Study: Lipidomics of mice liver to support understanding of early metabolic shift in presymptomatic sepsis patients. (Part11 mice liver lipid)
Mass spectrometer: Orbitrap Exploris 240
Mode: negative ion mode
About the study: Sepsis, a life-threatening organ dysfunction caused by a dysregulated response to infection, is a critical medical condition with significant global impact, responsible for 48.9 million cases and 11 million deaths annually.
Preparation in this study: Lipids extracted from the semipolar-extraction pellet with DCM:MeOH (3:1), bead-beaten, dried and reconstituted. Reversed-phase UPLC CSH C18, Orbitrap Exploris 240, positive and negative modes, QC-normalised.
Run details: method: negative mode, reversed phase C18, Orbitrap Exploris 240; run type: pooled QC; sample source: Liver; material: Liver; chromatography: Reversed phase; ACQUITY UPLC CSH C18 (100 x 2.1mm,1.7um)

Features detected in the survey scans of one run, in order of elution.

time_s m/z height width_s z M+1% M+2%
433 802.127 5.0e5 5 1 79 49
433 299.026 2.5e5 13 - - -
434 801.126 6.1e5 5 - - -
435 826.477 2.4e5 10 - - -
435 225.025 2.3e5 10 - - -
435 224.027 2.3e5 11 - - -
435 297.047 1.2e6 8 - - -
435 877.214 9.7e5 12 - - -
435 313.078 9.2e5 13 - - -
435 371.066 9.0e5 7 1 35 19
435 878.215 8.8e5 12 1 83 43
435 298.047 3.6e5 7 - - -
435 203.082 2.7e5 7 - - -
435 373.045 2.6e5 9 1 38 -
435 507.121 1.9e5 14 - - -
435 203.074 1.8e5 10 - - -
436 1027.231 7.3e5 7 1 93 86
436 240.059 2.7e5 9 - - -
436 897.151 2.6e5 11 - - -
436 951.143 2.1e5 10 - - -
437 299.044 1.6e5 8 - - -
437 239.060 1.6e6 12 - - -
437 952.143 2.5e5 9 - - -
437 461.116 2.4e5 14 1 41 -
437 902.591 1.7e5 10 1 67 -
438 387.097 2.2e5 11 - - -
438 957.521 5.3e5 15 1 39 -
438 818.531 2.6e5 14 1 50 -
438 311.169 2.5e5 40 1 30 -
438 421.226 1.9e5 14 - - -
439 892.465 1.2e6 14 - - -
439 895.550 9.6e5 14 - - -
439 889.251 6.5e5 7 1 84 74
439 846.470 2.4e5 17 - - -
440 967.174 5.7e5 11 - - -
440 685.481 3.6e5 19 1 54 -
440 491.359 3.4e5 12 1 46 -
440 314.079 1.9e5 14 - - -
440 241.056 1.6e5 14 - - -
440 880.124 3.4e5 7 1 52 -
